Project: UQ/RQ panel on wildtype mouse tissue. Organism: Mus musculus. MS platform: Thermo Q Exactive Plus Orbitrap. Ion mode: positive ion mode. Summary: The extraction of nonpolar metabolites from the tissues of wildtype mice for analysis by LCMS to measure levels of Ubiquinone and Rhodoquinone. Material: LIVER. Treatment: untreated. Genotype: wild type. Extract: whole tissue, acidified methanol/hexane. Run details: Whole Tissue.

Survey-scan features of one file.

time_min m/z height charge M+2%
9.77 812.954 2.8e4 - -
9.77 853.437 2.5e4 - -
9.77 890.447 2.5e4 - -
9.77 805.490 2.4e4 2 -
9.77 688.494 2.2e4 - -
9.77 734.525 1.9e4 - -
9.77 959.365 1.8e4 - -
9.77 958.363 1.7e4 - -
9.77 832.508 3.1e4 - -
9.77 776.010 3.0e4 - -
9.77 830.436 2.7e4 - -
9.77 850.474 2.3e4 - -
9.77 796.998 2.2e4 - -
9.77 878.418 2.1e4 - -
9.77 808.457 2.1e4 - -
9.77 829.945 2.0e4 - -
9.77 888.436 2.0e4 - -
9.77 743.448 1.8e4 - -
9.77 733.415 1.7e4 - -
9.77 800.455 1.6e4 - -
9.77 833.954 1.6e4 - -
9.77 806.981 1.5e4 - -
9.77 869.944 1.4e4 2 -
9.77 921.732 1.3e4 - -
9.77 889.428 2.4e4 - -
9.77 761.446 2.2e4 - -
9.77 836.553 2.1e4 - -
9.77 663.336 2.0e4 - -
9.78 810.456 2.1e4 2 -
9.78 932.429 1.7e4 - -
9.78 941.373 1.6e4 - -
9.78 825.944 1.6e4 - -
9.78 703.523 1.5e4 1 -
9.78 651.533 1.5e4 - -
9.78 746.522 1.4e4 - -
9.78 833.432 3.2e4 - -
9.78 956.360 1.6e4 - -
9.78 819.939 2.9e4 - -
9.78 784.997 2.8e4 - -
9.78 619.308 2.3e4 - -
9.78 857.759 1.4e4 - -
9.78 771.988 1.3e4 - -
9.79 685.412 1.4e4 - -
9.79 887.433 1.3e4 - -
9.79 863.439 2.5e4 - -
9.79 829.438 2.1e4 - -
9.79 701.407 1.7e4 - -
9.79 641.360 1.5e4 - -
9.79 837.424 2.4e4 - -
9.79 913.451 2.1e4 - -
9.79 778.974 1.5e4 - -
9.79 951.298 2.3e4 - -
9.79 769.919 1.7e4 - -
9.79 905.450 1.5e4 - -
9.80 810.611 2.5e4 - -
9.80 825.451 1.8e4 - -
9.80 790.979 1.6e4 - -
9.80 778.524 1.8e4 - -
9.80 836.426 1.7e4 2 -
9.80 952.322 1.6e4 - -
9.80 938.380 1.5e4 - -
9.80 851.447 1.4e4 - -
9.80 804.503 3.2e4 - -
9.80 837.935 2.8e4 - -
9.80 775.386 2.4e4 - -
9.80 765.149 1.9e4 - -
9.80 737.499 1.5e4 - -
9.81 831.428 3.2e4 - -
9.81 930.343 1.9e4 - -
9.81 847.451 2.2e4 - -
9.81 987.292 1.6e4 - -
9.81 832.419 1.8e4 - -
9.81 988.298 1.6e4 - -
9.81 931.346 1.6e4 - -
9.82 986.296 2.2e4 - -
9.82 765.063 1.5e4 - -
9.82 879.395 3.4e4 - -
9.82 954.327 1.9e4 - -
9.82 945.307 2.5e4 - -
9.83 828.413 3.0e4 - -
9.83 885.441 1.6e4 - -
9.83 883.415 3.2e4 - -
9.83 813.537 2.5e4 - -
9.83 832.426 1.9e4 - -
9.83 760.589 1.8e4 - -
9.83 942.334 1.3e4 - -
9.83 987.280 1.8e4 - -
9.83 829.416 1.6e4 - -
9.84 981.282 3.0e4 - -
9.84 784.498 2.5e4 - -
9.84 928.349 1.6e4 - -
9.84 842.436 1.4e4 - -
9.85 938.373 1.5e4 - -
9.85 755.907 1.4e4 - -
9.85 913.462 3.2e4 - -
9.85 769.417 2.0e4 - -
9.85 914.447 1.7e4 1 -
9.86 754.904 1.3e4 - -
9.86 832.423 2.1e4 - -
9.86 817.439 1.4e4 - -
